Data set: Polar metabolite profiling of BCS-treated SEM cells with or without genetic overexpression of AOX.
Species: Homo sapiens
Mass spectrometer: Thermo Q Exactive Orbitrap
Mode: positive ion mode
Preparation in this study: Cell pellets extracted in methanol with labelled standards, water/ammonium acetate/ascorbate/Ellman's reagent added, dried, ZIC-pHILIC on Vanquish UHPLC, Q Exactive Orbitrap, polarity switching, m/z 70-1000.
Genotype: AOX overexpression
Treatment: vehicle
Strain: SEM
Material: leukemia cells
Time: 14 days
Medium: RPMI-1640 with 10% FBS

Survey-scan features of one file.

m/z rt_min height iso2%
385.271 1.73 8.4e5 -
766.552 1.73 7.8e5 -
838.548 1.75 1.7e6 -
577.515 1.75 1.5e6 -
836.533 1.75 1.3e6 -
605.548 1.75 1.3e6 -
840.563 1.75 1.3e6 24
812.537 1.75 1.0e6 -
814.552 1.75 8.2e5 -
603.532 1.75 7.1e5 -
885.539 1.75 6.1e5 -
790.552 1.78 5.9e6 30
904.583 1.78 4.8e6 25
627.529 1.78 4.1e6 17
887.555 1.78 1.8e6 29
902.386 1.78 1.5e6 23
788.535 1.78 1.1e6 -
902.568 1.78 9.3e5 -
762.519 1.78 9.3e5 60
625.513 1.78 7.1e5 -
674.278 1.80 2.5e6 -
885.359 1.80 1.6e6 12
663.449 1.80 1.4e6 -
654.327 1.80 1.3e6 -
538.518 1.80 1.3e6 -
776.548 1.80 9.3e5 -
691.305 1.80 8.4e5 -
520.507 1.80 7.5e5 -
676.294 1.80 7.5e5 -
658.287 1.80 7.5e5 -
680.471 1.80 7.0e5 -
748.516 1.80 6.6e5 -
768.544 1.83 8.9e6 20
391.282 1.83 7.7e6 -
752.548 1.83 5.0e6 18
766.528 1.83 3.7e6 -
84.508 1.83 3.7e6 -
149.023 1.83 3.1e6 -
724.521 1.83 2.8e6 -
750.532 1.83 2.3e6 -
796.575 1.83 1.6e6 -
858.589 1.83 1.5e6 -
794.559 1.83 1.4e6 -
860.604 1.83 1.2e6 -
778.564 1.83 9.7e5 -
105.032 1.83 9.2e5 -
740.516 1.83 7.9e5 -
882.595 1.83 6.7e5 -
684.195 1.83 6.7e5 49
86.950 1.83 6.5e5 -
808.577 1.85 2.2e7 -
834.594 1.85 8.6e6 -
836.604 1.85 7.0e6 -
832.579 1.85 6.4e6 -
806.561 1.85 6.1e6 -
768.580 1.85 5.0e6 -
744.548 1.85 3.6e6 -
838.618 1.85 3.0e6 27
766.564 1.85 2.2e6 -
87.623 1.85 1.7e6 -
856.574 1.85 1.3e6 -
124.999 1.85 1.0e6 -
89.842 1.85 1.0e6 -
700.564 1.85 9.8e5 -
798.591 1.85 9.6e5 -
444.030 1.85 9.1e5 -
466.173 1.85 8.8e5 -
780.580 1.85 8.5e5 -
854.559 1.85 8.3e5 -
312.324 1.85 8.2e5 -
818.598 1.85 8.1e5 -
371.313 1.85 6.7e5 -
760.575 1.87 8.5e7 13
786.592 1.87 5.8e7 -
788.606 1.87 3.8e7 13
732.547 1.87 3.5e7 24
810.593 1.87 3.0e7 -
758.559 1.87 2.3e7 -
782.560 1.87 1.5e7 -
784.575 1.87 1.3e7 -
746.563 1.87 7.8e6 14
796.612 1.87 5.5e6 24
794.597 1.87 5.1e6 -
184.073 1.87 5.0e6 -
814.624 1.87 4.2e6 18
772.575 1.87 4.1e6 -
774.590 1.87 4.1e6 -
474.007 1.87 4.0e6 12
730.532 1.87 3.7e6 -
87.399 1.87 2.8e6 -
756.543 1.87 2.7e6 -
780.544 1.87 2.2e6 -
84.620 1.87 2.1e6 -
718.531 1.87 1.9e6 -
399.248 1.87 1.8e6 -
81.394 1.87 1.8e6 -
792.581 1.87 1.5e6 -
87.510 1.87 1.4e6 -
800.607 1.87 1.3e6 -
90.065 1.87 1.3e6 -
446.990 1.87 1.2e6 -
84.284 1.87 1.1e6 -
820.613 1.87 1.0e6 -
830.563 1.87 9.8e5 -
804.546 1.87 8.4e5 -
822.594 1.87 8.3e5 -
742.532 1.87 7.4e5 -
90.177 1.87 7.3e5 -
81.505 1.87 7.1e5 -
690.534 1.87 7.0e5 -
87.175 1.87 6.4e5 -
502.039 1.87 6.2e5 -
163.075 1.90 6.8e7 1
393.284 1.90 3.9e7 2
343.152 1.90 2.9e7 2
376.257 1.90 1.6e7 2
706.531 1.90 6.8e6 11
746.600 1.90 6.1e6 17
718.567 1.90 4.2e6 -
744.584 1.90 2.4e6 -
401.204 1.90 2.3e6 -
470.066 1.90 2.2e6 -
704.517 1.90 2.1e6 -
772.611 1.90 2.1e6 -
716.552 1.90 1.5e6 -
822.629 1.90 1.0e6 -
692.550 1.90 8.0e5 -
720.545 1.90 7.7e5 -
87.734 1.90 7.7e5 -
754.527 1.90 7.4e5 -
87.397 1.90 6.3e5 -
477.377 1.90 6.0e5 -
392.252 1.90 5.9e5 -
442.035 1.92 1.2e7 -
434.310 1.92 4.4e6 -
388.209 1.92 2.6e6 -
421.315 1.92 2.4e6 -
720.581 1.92 1.8e6 -
774.627 1.92 1.7e6 14
373.173 1.92 1.5e6 -
352.158 1.92 1.2e6 -
463.362 1.92 8.6e5 -
84.507 1.92 8.4e5 -
678.498 1.92 7.8e5 -
321.240 1.92 7.8e5 -
149.059 1.95 2.9e8 -
315.121 1.95 1.2e8 2
332.147 1.95 8.7e7 2
360.178 1.95 2.2e7 3
105.033 1.95 1.4e7 -
118.065 1.95 8.0e6 -
311.184 1.95 5.0e6 -
77.038 1.95 2.5e6 -
171.137 1.95 8.7e5 -
306.124 1.95 7.5e5 -
730.567 1.95 6.4e5 -
453.367 1.95 6.3e5 -
703.567 1.97 1.7e7 12
701.551 1.97 2.1e6 -
675.535 1.97 8.7e5 -
293.194 1.97 7.8e5 -
218.138 2.00 1.7e6 -
337.103 2.00 1.6e6 -
862.617 2.00 1.3e6 -
78.174 2.00 8.0e5 -
106.013 2.00 6.2e5 -
239.127 2.02 6.0e6 -
813.676 2.02 1.6e6 -
358.366 2.02 8.4e5 -
228.195 2.04 7.3e6 -
309.226 2.04 2.3e6 -
192.138 2.04 1.6e6 -
731.599 2.04 8.2e5 -
209.153 2.04 7.3e5 -
191.164 2.04 6.6e5 -
326.252 2.04 5.9e5 -
264.078 2.07 5.9e6 31
524.369 2.07 3.3e6 -
272.221 2.07 1.5e6 -
296.130 2.07 1.0e6 -
242.174 2.07 1.0e6 -
214.180 2.07 8.8e5 -
299.231 2.07 8.4e5 -
378.985 2.07 7.6e5 -
217.106 2.09 1.6e6 -
254.211 2.09 1.4e6 -
295.210 2.09 1.3e6 -
522.354 2.09 9.0e5 -
356.012 2.09 7.2e5 -
335.104 2.12 1.3e7 -
160.042 2.12 1.1e7 4
176.070 2.12 4.8e6 -
251.184 2.12 4.0e6 -
211.096 2.12 2.8e6 -
380.161 2.12 2.1e6 -
250.062 2.12 1.2e6 -
163.132 2.12 1.1e6 -
357.086 2.12 9.3e5 -
473.081 2.12 7.0e5 -
496.338 2.14 1.7e6 -
178.122 2.14 1.4e6 -
216.195 2.17 2.1e6 -
237.169 2.19 1.3e6 -
309.125 2.19 7.7e5 -
476.304 2.19 7.3e5 -
226.179 2.22 7.6e7 1
244.190 2.22 4.6e7 1
198.185 2.22 3.6e6 -
289.247 2.22 2.8e6 -
180.174 2.22 2.6e6 -
266.172 2.22 2.5e6 -
208.169 2.22 2.0e6 17
302.242 2.22 1.6e6 -
287.232 2.22 1.6e6 -
163.148 2.22 1.0e6 -
432.277 2.22 1.0e6 -
227.164 2.22 8.2e5 -
181.158 2.22 8.0e5 -
243.206 2.22 7.6e5 -
459.066 2.24 1.3e7 7
228.159 2.24 8.1e6 -
122.096 2.24 1.3e6 -
236.047 2.24 9.9e5 -
470.066 2.24 7.3e5 -
193.143 2.27 1.9e6 -
388.252 2.27 1.3e6 -
343.293 2.27 8.1e5 -
344.226 2.29 1.8e6 -
135.101 2.29 1.4e6 -
516.007 2.29 6.7e5 -
212.164 2.32 1.2e7 -
230.174 2.32 5.4e6 -
190.118 2.32 1.3e6 -
184.169 2.32 7.1e5 -
166.158 2.32 6.3e5 -
300.200 2.34 4.1e6 6
222.031 2.34 3.6e6 30
445.050 2.34 3.4e6 -
283.174 2.34 2.5e6 -
427.093 2.34 1.4e6 -
258.169 2.34 1.2e6 -
400.241 2.34 1.2e6 -
240.159 2.34 8.4e5 -
325.101 2.34 7.2e5 -
310.247 2.34 6.0e5 -
239.148 2.37 1.8e7 2
192.159 2.37 1.4e7 2
239.066 2.37 4.8e6 -
198.148 2.37 4.3e6 -
256.175 2.37 4.2e6 -
238.082 2.37 3.6e6 -
216.159 2.37 1.5e6 -
431.034 2.37 1.3e6 -
470.066 2.37 1.2e6 -
133.086 2.37 6.6e5 -
195.122 2.42 8.3e6 1
167.081 2.49 2.2e6 -
114.091 2.54 3.5e6 -
172.133 2.67 1.0e6 -
151.096 2.70 3.4e6 -
138.091 2.70 2.3e6 -
168.123 2.77 1.1e6 -
151.096 2.80 4.1e6 -
241.059 2.82 5.9e5 39
304.298 2.97 7.8e5 -
166.097 3.00 2.7e6 -
183.076 3.00 8.1e5 -
102.055 3.02 1.3e6 -
155.081 3.07 9.5e5 -
158.117 3.07 6.6e5 -
83.060 3.07 6.0e5 -
144.982 3.10 1.6e6 35
123.055 3.12 3.4e6 -
417.019 3.12 1.8e6 9
170.117 3.27 1.2e6 12
482.903 3.37 1.3e6 16
910.843 3.42 7.0e5 38
311.072 3.45 1.4e6 -
130.159 3.50 9.4e5 -
252.108 3.50 6.6e5 7
289.091 3.52 1.2e7 2
127.039 3.52 8.9e6 1
878.869 3.52 2.5e6 32
118.086 3.52 1.2e6 -
185.092 3.55 5.7e6 1
101.071 3.55 3.7e6 -
466.905 3.55 3.4e6 -
468.901 3.55 6.5e5 11
873.913 3.60 1.4e6 34
118.086 3.60 1.3e6 -
450.931 3.62 1.2e7 12
479.943 3.62 8.0e5 -
477.948 3.64 4.6e6 -
170.081 3.64 3.6e6 -
478.951 3.72 7.9e5 -
232.154 3.77 2.9e6 -
114.091 3.89 7.4e5 -
445.975 3.96 7.7e7 -
448.974 3.96 1.6e6 -
410.938 3.96 1.1e6 -
118.086 4.01 9.4e5 -
446.978 4.04 1.4e7 -
447.971 4.04 9.7e6 -
445.943 4.04 6.0e5 -
180.086 4.06 1.0e6 -
114.091 4.08 6.7e5 -
257.076 4.23 6.0e6 -
118.086 4.33 9.8e5 -
258.079 4.38 6.5e5 -
136.061 4.43 1.1e7 -
114.066 4.62 2.3e6 -
114.091 4.62 7.3e5 -
117.085 4.65 1.6e6 -
289.054 4.65 1.5e6 3
220.117 4.67 4.7e6 -
117.085 4.74 1.2e6 -
187.180 4.77 6.1e5 -
148.060 4.79 9.8e5 -
176.113 4.89 6.1e6 -
146.117 4.91 1.3e6 -
88.075 4.96 1.1e6 -
88.075 5.04 1.6e6 -
129.104 5.09 1.2e7 -
166.086 5.09 1.1e7 -
120.080 5.09 4.9e6 -
128.101 5.09 8.9e5 -
176.113 5.11 2.4e7 -
175.110 5.11 1.8e6 -
130.159 5.26 2.3e6 -
158.117 5.38 4.9e6 -
140.107 5.38 8.7e5 -
132.101 5.40 6.2e5 -
809.971 5.48 9.9e6 -
811.969 5.50 2.3e6 -
86.096 5.50 1.8e6 -
413.975 5.50 1.2e6 9
92.110 5.55 1.1e6 -
414.032 5.55 9.4e5 -
118.086 5.57 6.5e5 -
414.003 5.65 1.6e8 8
378.966 5.65 1.8e6 10
810.974 5.67 3.6e6 -
812.971 5.67 7.3e5 -
139.119 5.72 1.3e7 -
353.115 5.74 4.3e6 4
144.982 5.74 9.5e5 -
415.096 5.77 1.1e6 -
351.008 5.79 2.3e6 -
364.987 5.79 2.1e6 8
367.003 5.79 7.9e5 13
168.011 5.82 2.9e6 5
319.019 5.82 1.1e6 8
335.014 5.82 8.7e5 -
336.022 5.82 6.8e5 -
418.959 5.84 4.2e6 9
337.030 5.84 4.0e6 8
127.061 5.84 3.1e6 -
301.047 5.84 3.1e6 4
814.927 5.87 1.8e6 23
434.933 5.87 9.8e5 16
212.095 5.89 5.5e6 5
204.122 5.89 3.8e6 -
112.050 5.89 6.5e5 -
120.065 5.94 2.9e6 -
133.105 5.94 1.6e6 -
114.091 5.99 8.5e5 -
118.086 6.04 4.9e7 -
119.089 6.04 2.7e6 -
132.102 6.06 3.2e7 -
139.119 6.06 2.5e7 -
86.096 6.06 9.6e6 -
92.110 6.06 6.0e6 -
133.105 6.06 2.3e6 -
138.115 6.06 7.9e5 -
120.065 6.11 4.8e6 -
150.058 6.16 9.4e5 -
133.072 6.16 8.5e5 -
136.061 6.16 7.1e5 -
88.075 6.19 7.3e5 -
138.048 6.21 1.7e6 -
171.112 6.21 1.6e6 -
150.058 6.28 7.6e6 -
130.159 6.28 1.6e6 -
120.065 6.31 6.5e6 1
100.112 6.33 6.5e5 -
102.055 6.36 8.6e6 7
205.097 6.36 5.0e6 -
156.072 6.38 2.4e7 -
150.058 6.38 9.6e6 5
102.055 6.38 9.2e6 6
138.048 6.38 8.2e6 -
188.070 6.38 5.8e6 -
109.063 6.38 1.3e6 -
155.068 6.38 1.1e6 -
133.031 6.41 3.8e6 5
158.067 6.41 1.2e6 -
102.127 6.76 1.6e6 -
152.056 6.78 1.4e6 -
113.107 6.81 1.1e6 -
104.070 6.91 6.7e5 -
